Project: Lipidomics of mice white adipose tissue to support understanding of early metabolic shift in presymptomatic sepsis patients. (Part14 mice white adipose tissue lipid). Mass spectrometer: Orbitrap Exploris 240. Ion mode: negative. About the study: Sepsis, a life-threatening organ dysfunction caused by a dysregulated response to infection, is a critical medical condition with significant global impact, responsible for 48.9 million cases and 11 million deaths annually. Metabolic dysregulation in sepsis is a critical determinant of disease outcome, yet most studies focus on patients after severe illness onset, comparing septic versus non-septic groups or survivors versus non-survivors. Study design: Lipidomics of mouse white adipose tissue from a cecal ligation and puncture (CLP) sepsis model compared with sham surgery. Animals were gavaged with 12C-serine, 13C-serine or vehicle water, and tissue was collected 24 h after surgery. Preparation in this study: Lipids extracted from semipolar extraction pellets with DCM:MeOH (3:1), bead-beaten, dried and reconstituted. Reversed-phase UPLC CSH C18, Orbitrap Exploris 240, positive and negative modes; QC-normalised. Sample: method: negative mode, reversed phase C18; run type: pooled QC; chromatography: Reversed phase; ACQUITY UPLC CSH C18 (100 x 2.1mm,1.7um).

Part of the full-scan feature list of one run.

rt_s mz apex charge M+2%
209 1189.249 4.9e5 - -
209 1099.200 4.7e5 - -
209 699.106 4.7e5 - -
209 825.041 4.5e5 1 -
209 795.088 4.2e5 1 -
209 605.043 4.1e5 - -
209 1315.159 4.0e5 - -
209 1262.151 3.8e5 - -
209 701.104 3.5e5 - -
210 739.992 3.3e6 - -
210 595.098 2.1e6 - -
210 560.372 4.7e5 - -
210 771.111 4.5e5 - -
210 694.055 4.2e5 - -
211 670.117 5.3e5 - -
212 1336.152 1.1e6 1 -
212 1283.241 1.1e6 1 -
212 579.070 8.4e5 1 -
212 669.120 5.9e5 - -
212 805.176 4.8e5 1 -
212 1396.117 1.4e6 1 -
212 713.068 6.4e5 - -
213 795.964 2.4e6 1 107
213 731.064 2.1e6 1 53
213 770.016 1.9e6 1 51
213 1343.207 1.6e6 1 -
213 734.097 1.6e6 1 52
213 676.095 7.2e5 - -
213 805.991 5.7e5 1 62
213 759.073 3.7e5 - -
213 739.086 3.5e5 1 -
214 912.002 8.0e5 1 32
214 910.004 7.1e5 1 -
214 920.033 6.1e5 1 51
214 891.079 5.9e5 1 59
215 489.111 2.3e6 1 24
215 714.055 9.8e5 1 70
215 803.106 6.0e5 1 59
215 695.129 5.7e5 1 36
215 859.089 4.4e5 1 46
215 857.093 4.0e5 1 -
215 706.025 3.9e5 - -
216 700.002 3.5e6 1 62
216 689.974 2.5e6 1 99
216 710.031 1.6e6 1 38
216 734.019 1.0e6 1 -
216 822.116 8.8e5 - -
216 935.108 6.2e5 1 80
216 653.082 6.0e5 - -
216 681.942 5.2e5 1 53
216 703.993 5.1e5 1 -
216 724.083 5.0e5 1 -
216 679.945 4.5e5 1 -
216 242.943 3.9e5 - -
216 824.114 3.4e5 1 27
216 744.047 1.7e6 1 -
216 727.123 7.3e5 - -
216 755.077 4.5e5 - -
216 730.086 3.8e5 - -
217 773.107 5.9e5 1 43
217 782.002 5.6e5 1 110
217 792.031 3.7e5 1 104
217 773.971 3.3e5 1 59
217 819.137 3.3e5 - -
218 654.086 3.9e5 - -
218 621.111 3.2e6 1 28
218 640.036 2.4e6 1 57
218 630.007 1.7e6 1 93
218 650.065 9.4e5 1 32
218 634.002 5.5e5 1 -
220 206.973 1.4e6 1 -
220 804.014 1.1e6 1 74
220 210.950 3.5e5 - -
220 793.985 5.1e5 1 105
220 207.837 3.6e5 - -
221 219.845 4.9e5 - -
221 205.840 3.4e5 - -
222 747.044 4.0e5 - -
224 579.070 1.3e6 - -
224 611.132 1.1e6 1 -
225 846.011 1.3e6 1 54
225 863.072 8.6e5 - -
225 844.014 7.7e5 1 -
225 868.049 6.3e5 - -
225 595.100 4.9e5 - -
226 731.067 3.3e6 1 56
226 317.072 2.2e6 - -
226 391.091 1.7e6 - -
226 203.074 1.5e6 - -
226 821.117 1.3e6 1 64
226 763.158 9.6e5 - -
226 431.104 8.6e5 - -
226 765.155 7.9e5 - -
226 434.104 7.4e5 - -
226 812.101 6.5e5 - -
226 243.053 5.8e5 - -
226 881.082 5.0e5 - -
226 299.043 3.3e6 - -
226 754.178 2.5e6 - -
226 709.170 2.2e6 1 44
226 764.157 9.3e5 - -
226 227.492 8.7e5 - -
226 359.083 7.9e5 - -
226 299.026 7.6e5 - -
226 727.180 5.6e5 - -
227 507.121 2.4e6 1 31
227 433.102 1.4e6 - -
227 746.167 1.3e6 1 48
227 783.097 1.1e6 1 -
227 773.185 7.5e5 - -
227 826.060 4.4e5 - -
227 745.117 2.1e6 1 48
227 201.071 8.5e5 - -
227 315.057 7.5e5 - -
227 1427.262 6.6e5 - -
227 831.044 4.5e5 - -
228 445.084 3.0e6 1 24
228 803.141 1.4e6 - -
228 371.066 4.5e5 - -
228 613.131 4.4e5 - -
228 791.124 4.0e5 - -
229 565.109 1.7e6 - -
229 373.045 1.1e6 1 -
229 655.068 1.0e6 1 -
229 493.069 5.0e5 - -
229 824.061 4.6e5 - -
229 805.087 4.2e5 - -
229 443.248 5.0e5 1 -
229 897.081 3.6e5 - -
230 828.095 3.8e6 1 48
230 716.126 1.7e6 - -
230 717.125 1.6e6 1 -
230 645.130 1.1e6 1 74
230 657.161 6.6e5 1 -
230 816.074 3.8e5 - -
231 754.076 7.9e5 1 52
231 1347.244 4.9e5 1 -
231 1346.243 3.4e5 - -
232 870.047 5.3e5 - -
233 731.066 1.2e6 1 48
233 505.051 1.8e6 1 35
233 641.107 1.1e6 1 44
234 721.126 2.7e6 1 85
234 685.151 1.2e6 1 49
234 667.141 9.3e5 - -
234 668.141 6.9e5 - -
234 669.144 4.9e5 1 -
234 711.147 3.8e5 - -
234 935.108 3.4e5 1 77
235 748.146 1.4e6 - -
235 749.147 1.1e6 1 35
235 821.116 8.1e5 1 57
235 782.072 3.4e5 1 -
236 804.014 6.5e5 1 68
236 793.985 4.7e5 1 98
237 722.149 4.6e5 - -
238 705.097 7.1e5 1 78
238 831.094 2.0e6 1 48
238 783.114 1.5e6 1 37
238 719.118 1.4e6 1 -
238 850.016 8.8e5 1 81
238 831.959 5.0e5 1 54
238 829.962 3.8e5 1 -
238 864.072 3.5e5 1 59
238 1442.187 3.5e5 1 -
239 841.987 1.2e6 1 36
239 839.990 1.1e6 1 -
239 723.147 4.1e5 1 -
239 791.123 3.7e5 1 52
239 732.116 3.3e5 1 43
240 744.047 1.1e6 1 -
240 736.016 7.7e5 1 43
240 734.018 6.9e5 1 -
242 860.064 3.6e5 1 62
242 797.126 7.9e5 1 -
242 875.142 7.7e5 1 56
242 249.978 4.5e5 - -
242 758.114 4.4e5 - -
242 235.926 4.1e5 - -
242 572.150 3.5e5 - -
243 202.079 2.7e6 1 -
243 776.037 2.6e6 - -
243 743.139 2.2e6 - -
243 786.067 2.1e6 1 -
243 744.138 2.0e6 - -
243 849.110 2.0e6 1 70
243 745.138 1.6e6 1 30
243 523.060 8.5e5 1 34
243 203.087 7.4e5 - -
244 821.115 3.2e6 1 76
244 444.106 1.4e6 1 101
244 1372.310 6.6e5 1 51
244 242.943 5.8e5 - -
244 448.099 4.1e5 - -
244 454.134 4.0e5 - -
244 920.034 3.8e5 1 44
244 1056.331 3.6e5 1 -
244 711.148 5.8e5 1 83
244 663.089 4.5e5 1 31
245 785.068 2.5e6 - -
246 774.039 3.2e6 1 -
246 725.122 2.2e6 1 -
246 755.114 2.1e6 1 53
246 777.037 1.3e6 1 30
246 731.157 2.8e6 1 54
247 922.078 1.2e6 1 97
247 903.152 6.3e5 1 80
247 932.106 5.0e5 1 73
247 535.098 4.2e5 - -
247 870.165 4.1e5 1 71
247 960.053 3.9e5 1 35
247 419.051 3.4e5 - -
248 935.108 6.3e5 1 69
248 947.181 5.5e5 1 61
248 869.166 4.1e5 - -
248 826.103 3.3e5 1 -
248 828.094 3.6e6 1 54
248 445.084 1.7e6 1 24
248 720.150 1.3e6 - -
248 611.133 7.1e5 1 33
248 868.048 3.7e5 1 74
248 1082.348 3.5e5 1 88
249 461.116 2.3e6 1 23
249 593.122 2.2e6 1 -
249 298.047 1.9e6 - -
249 224.027 1.7e6 - -
249 719.149 1.7e6 - -
249 371.066 1.7e6 1 17
249 225.025 1.4e6 - -
249 299.043 1.2e6 1 -
249 746.166 4.4e5 1 -
249 669.119 2.1e6 1 39
249 723.147 7.7e5 1 -
249 299.027 6.0e5 - -
250 655.068 2.9e6 1 47
250 859.111 1.3e6 1 60
250 731.177 1.1e6 1 23
250 781.094 7.6e5 1 94
250 846.034 6.8e5 1 -
250 791.124 5.2e5 1 69
250 728.109 4.7e5 1 19
250 1360.277 4.4e5 1 105
250 1350.248 3.8e5 1 -
251 768.109 2.4e6 1 41
251 667.194 1.2e6 1 43
251 834.005 9.9e5 1 89
251 1300.292 6.9e5 1 97
251 815.082 5.7e5 - -
251 1292.262 9.5e5 1 55
251 645.131 8.9e5 1 72
251 711.161 6.8e5 1 -
251 357.013 5.7e5 1 13
251 772.135 4.6e5 1 67
252 752.047 1.6e6 1 12
252 738.021 1.3e6 1 97
252 1290.264 7.4e5 1 -
252 742.017 6.5e5 1 -
253 744.048 1.9e6 1 78
253 713.147 1.2e6 1 39
253 754.079 8.9e5 1 62
253 727.120 7.5e5 1 -
254 734.018 1.4e6 1 99
255 804.015 4.8e5 1 54
255 219.845 4.5e5 - -
256 894.063 5.0e5 1 93
256 580.070 4.7e5 - -
256 873.163 3.9e5 1 -
256 886.032 3.6e5 1 -
256 581.069 3.3e5 1 -
257 828.094 2.3e6 1 44
257 669.120 1.3e6 1 45
257 719.149 1.2e6 1 71
257 846.013 4.4e5 1 60
257 746.168 4.0e5 - -
257 805.175 3.9e5 1 61
257 879.194 3.8e5 1 56
257 595.101 1.3e6 1 35
257 371.066 1.1e6 1 19
257 732.160 3.8e5 - -
259 834.006 2.9e6 1 80
259 844.035 1.3e6 1 57
259 859.112 7.7e5 1 49
259 781.095 7.3e5 1 87
259 871.980 4.4e5 1 54
259 785.089 4.3e5 1 42
260 815.081 1.6e6 1 59
260 655.067 1.3e6 1 47
261 716.125 5.4e5 - -
262 798.128 2.4e6 - -
262 579.070 1.0e6 - -
262 891.010 4.1e5 - -
262 909.972 4.0e5 - -
262 699.095 3.8e5 1 -
262 942.085 3.6e5 1 -
263 908.110 1.2e6 - -
263 924.037 3.1e6 1 92
263 849.110 2.5e6 1 64
263 731.066 2.0e6 1 60
263 934.066 1.3e6 1 56
263 938.092 9.0e5 1 -
263 948.118 4.2e5 1 78
264 461.116 2.4e6 1 28
264 907.975 1.1e6 1 -
264 906.981 1.1e6 - -
264 431.032 7.8e5 1 -
264 881.035 3.8e5 - -
265 507.121 1.3e6 1 22
265 903.979 1.2e6 1 -
265 909.113 6.3e5 - -
265 869.009 5.6e5 1 88
265 787.147 5.2e5 1 -
265 912.011 4.3e5 1 -
265 974.021 3.7e5 - -
265 779.115 8.1e5 1 87
266 653.088 2.5e6 1 40
266 905.977 1.9e6 - -
266 761.148 1.5e6 1 45
266 1487.286 1.1e6 1 -
266 719.148 9.4e5 - -
266 879.194 9.4e5 1 79
266 940.088 9.3e5 1 -
266 745.049 9.2e5 - -
266 1398.234 8.9e5 1 52
266 721.145 6.5e5 - -
266 930.056 6.0e5 1 62
266 582.049 6.0e5 - -
266 836.109 5.6e5 - -
266 203.074 5.6e5 - -
266 1397.234 5.2e5 - -
266 880.037 5.0e5 - -
266 879.122 4.4e5 1 -
267 799.126 3.2e6 - -
267 824.147 1.9e6 1 53
267 886.013 1.6e6 1 107
267 801.132 1.3e6 1 -
267 581.049 9.1e5 - -
267 821.119 7.7e5 1 63
267 745.207 7.6e5 - -
267 599.061 6.1e5 - -
267 848.043 5.2e5 - -
267 739.088 5.1e5 1 -
267 929.055 4.7e5 - -
267 225.008 4.5e5 - -
267 820.134 3.7e5 - -
267 879.040 3.7e5 - -
267 858.070 3.4e5 1 -
267 371.066 2.3e6 1 13
267 203.087 1.6e6 - -
267 1338.268 1.4e6 1 77
267 1337.267 1.0e6 - -
267 299.027 9.7e5 - -
267 373.045 9.5e5 1 25
267 447.064 7.6e5 1 -
267 1247.217 7.1e5 1 -
267 299.044 6.7e5 - -
267 298.047 6.6e5 - -
267 596.100 3.8e5 - -
267 611.132 3.8e5 1 -
267 1014.088 3.5e5 - -
267 201.071 3.4e5 - -
267 1157.167 3.3e5 - -
268 297.047 2.7e6 - -
268 521.082 1.5e6 1 31
268 567.088 8.8e5 1 26
268 835.111 8.2e5 - -
268 722.050 6.8e5 1 -
268 834.036 5.9e5 1 -
268 288.937 4.7e5 - -
269 1026.162 2.1e6 1 52
269 1025.161 2.1e6 - -
269 1115.211 1.4e6 1 102
269 683.135 1.1e6 1 35
269 1334.172 6.6e5 1 -
269 739.051 4.9e5 1 51
269 1332.173 4.4e5 - -
269 339.200 3.7e5 - -
269 593.122 3.2e6 1 30
269 784.050 3.1e6 1 45
269 788.076 1.2e6 1 83
269 815.973 4.7e5 1 -
269 813.974 4.2e5 1 -
269 769.147 4.1e5 - -
269 936.111 3.9e5 - -
269 935.112 3.9e5 - -
269 729.023 3.3e5 1 85
270 767.988 2.6e6 1 21
270 727.102 1.7e6 1 50
270 755.961 1.6e6 1 57
270 753.963 1.3e6 1 -
270 778.012 1.1e6 1 -
270 824.004 8.9e5 1 67
270 881.082 4.3e5 - -
270 782.041 4.0e5 1 -
270 865.067 3.9e5 - -
270 654.302 1.7e6 1 -
270 780.046 4.3e5 - -
272 695.129 6.4e5 1 39
272 714.055 4.4e5 1 60
272 564.344 1.3e6 1 -
272 704.026 3.8e5 1 95
